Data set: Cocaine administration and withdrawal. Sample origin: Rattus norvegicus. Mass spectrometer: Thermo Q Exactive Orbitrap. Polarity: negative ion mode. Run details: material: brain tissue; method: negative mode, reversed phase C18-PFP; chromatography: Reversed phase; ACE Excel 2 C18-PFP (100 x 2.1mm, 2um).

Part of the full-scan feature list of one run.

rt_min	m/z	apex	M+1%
0.69	228.2	2.7e4	-
0.69	417.1	2.5e4	-
0.69	391.9	2.0e4	-
0.69	723.8	1.8e4	-
0.69	601.0	1.3e4	-
0.69	536.7	1.1e4	-
0.69	911.0	1.1e4	-
0.69	244.2	1.0e4	-
0.69	742.9	8.7e3	-
0.69	562.9	3.7e4	39
0.69	730.8	2.9e4	-
0.69	363.0	2.9e4	-
0.69	579.0	2.8e4	-
0.69	721.0	2.4e4	-
0.69	542.9	2.3e4	-
0.69	676.1	1.8e4	-
0.69	121.1	1.6e4	-
0.70	904.7	3.6e4	-
0.70	920.7	3.0e4	-
0.70	882.0	3.0e4	-
0.70	866.8	2.5e4	-
0.70	866.0	1.3e4	-
0.70	716.1	9.9e3	-
0.70	385.2	8.0e3	-
0.70	935.3	7.3e3	-
0.71	844.2	2.1e4	-
0.71	872.8	1.6e4	-
0.71	705.0	1.6e4	-
0.71	176.1	1.3e4	-
0.71	859.9	1.2e4	-
0.71	322.0	3.3e4	-
0.71	698.7	3.1e4	-
0.71	323.1	2.5e4	-
0.71	531.0	2.3e4	42
0.71	676.5	2.3e4	-
0.71	682.5	1.7e4	-
0.71	688.8	1.6e4	-
0.71	671.4	1.1e4	-
0.71	874.9	7.2e3	-
0.72	281.1	2.8e4	12
0.72	669.9	2.7e4	-
0.72	686.0	1.0e4	-
0.72	773.4	1.0e4	-
0.72	850.9	8.6e3	-
0.73	612.0	2.1e4	31
0.73	697.1	1.2e4	-
0.73	529.3	9.3e3	46
0.73	247.1	8.8e3	-
0.73	856.8	8.1e3	-
0.73	456.0	6.5e3	-
0.73	221.1	3.7e4	-
0.73	672.1	1.1e4	-
0.73	378.3	8.1e3	-
0.74	658.1	3.0e4	43
0.74	283.2	1.0e4	-
0.74	362.3	1.0e4	-
0.74	562.0	7.1e3	-
0.74	538.1	5.5e3	-
0.75	158.1	3.6e4	-
0.75	375.0	2.7e4	-
0.75	159.1	1.4e4	-
0.75	220.1	5.8e3	-
0.75	446.1	5.5e3	-
0.76	567.0	7.2e3	-
0.76	606.1	6.0e3	-
0.76	365.1	2.1e4	-
0.76	233.2	1.4e4	18
0.76	419.8	8.7e3	-
0.76	113.0	7.5e3	-
0.76	605.2	6.5e3	-
0.77	478.9	2.0e4	22
0.77	649.2	9.3e3	-
0.78	144.1	1.5e4	-
0.78	278.2	1.5e4	23
0.78	351.1	1.3e4	-
0.78	527.9	1.1e4	-
0.78	648.0	1.0e4	-
0.78	372.1	9.7e3	-
0.78	275.2	9.6e3	-
0.78	532.0	9.4e3	-
0.78	242.2	8.6e3	-
0.78	420.6	8.5e3	-
0.78	767.1	6.9e3	49
0.78	160.1	6.4e3	-
0.78	464.2	5.9e3	-
0.78	203.2	5.7e3	-
0.78	299.1	1.7e4	31
0.78	251.1	1.4e4	-
0.78	274.2	1.4e4	-
0.78	398.2	8.2e3	-
0.78	259.2	7.4e3	-
0.78	441.1	5.5e3	-
0.78	470.1	5.4e3	49
0.79	239.2	1.7e4	27
0.79	196.1	8.3e3	-
0.79	779.0	8.2e3	-
0.79	267.1	7.6e3	-
0.79	517.7	7.5e3	-
0.79	435.2	6.9e3	35
0.79	296.1	5.7e3	-
0.80	485.0	3.0e4	-
0.80	756.7	2.4e4	-
0.80	604.6	7.7e3	-
0.80	691.2	6.3e3	45
0.80	217.1	5.9e3	-
0.81	383.2	3.6e4	17
0.81	548.9	3.2e4	30
0.81	256.2	2.7e4	20
0.81	335.2	2.2e4	-
0.81	601.1	2.0e4	33
0.81	839.1	1.2e4	30
0.81	280.8	8.4e3	-
0.81	564.9	7.7e3	-
0.81	760.1	7.1e3	38
0.81	181.1	9.9e3	-
0.81	443.1	8.8e3	-
0.81	194.1	6.4e3	-
0.81	85.0	6.2e3	-
0.81	563.0	6.0e3	-
0.81	950.5	5.4e3	39
0.82	892.8	2.5e4	36
0.82	201.1	6.8e3	-
0.82	743.1	5.7e3	49
0.83	292.2	1.2e4	-
0.83	701.0	6.8e3	-
0.84	197.0	3.1e4	12
0.84	196.1	1.4e4	-
0.84	325.2	1.0e4	24
0.84	558.1	9.1e3	-
0.84	334.3	7.6e3	-
0.84	266.1	2.0e4	-
0.84	236.1	1.5e4	-
0.84	647.0	1.3e4	31
0.84	124.9	9.0e3	-
0.84	215.2	7.6e3	-
0.84	220.1	5.6e3	-
0.85	206.1	8.2e3	-
0.86	359.1	2.1e4	26
0.86	839.2	1.1e4	-
0.86	276.1	7.8e3	-
0.86	845.1	7.4e3	-
0.87	604.9	1.8e4	28
0.87	763.2	1.7e4	34
0.87	587.1	8.9e3	29
0.87	710.8	6.8e3	41
0.87	387.0	2.1e4	21
0.87	455.9	1.1e4	-
0.87	208.1	6.6e3	-
0.88	262.0	1.1e4	-
0.88	382.3	1.0e4	-
0.88	332.2	6.8e3	-
0.88	172.1	6.5e3	-
0.88	245.1	6.4e3	-
0.88	178.1	6.3e3	-
0.88	413.9	5.8e3	-
0.88	108.1	5.8e3	-
0.89	567.0	5.4e3	-
0.90	318.1	8.6e3	24
0.91	831.1	1.5e4	46
0.91	519.2	5.5e3	46
0.92	222.1	7.8e3	-
0.92	545.2	6.9e3	-
0.93	612.3	1.0e4	33
0.93	199.2	7.8e3	-
0.93	346.2	7.7e3	-
0.93	333.1	7.4e3	31
0.94	393.1	5.9e3	-
0.95	867.1	3.2e4	37
0.95	265.1	1.6e4	14
0.95	647.1	6.6e3	29
0.96	357.1	1.2e4	18
0.96	949.1	1.1e4	56
0.96	123.1	9.8e3	-
0.96	205.0	9.2e3	15
0.96	288.2	7.3e3	24
0.97	589.0	2.5e4	-
0.97	187.1	1.2e4	-
0.97	542.3	8.0e3	29
0.98	245.2	1.5e4	15
0.98	487.2	6.6e3	-
0.99	243.1	2.2e4	19
0.99	372.1	2.1e4	27
1.00	363.0	3.4e4	15
1.00	147.0	1.8e4	-
1.00	111.1	1.2e4	-
1.00	865.0	6.1e3	-
1.00	342.2	5.6e3	-
1.02	249.1	6.5e3	-
1.03	259.2	8.2e3	16
1.03	299.2	7.5e3	-
1.03	262.2	7.2e3	-
1.04	978.2	3.3e4	-
1.04	925.2	2.0e4	29
1.04	230.1	1.1e4	-
1.04	303.1	1.1e4	20
1.04	633.1	5.8e3	42
1.04	413.2	2.2e4	19
1.04	631.1	2.0e4	-
1.04	397.1	1.8e4	18
1.04	767.0	1.3e4	46
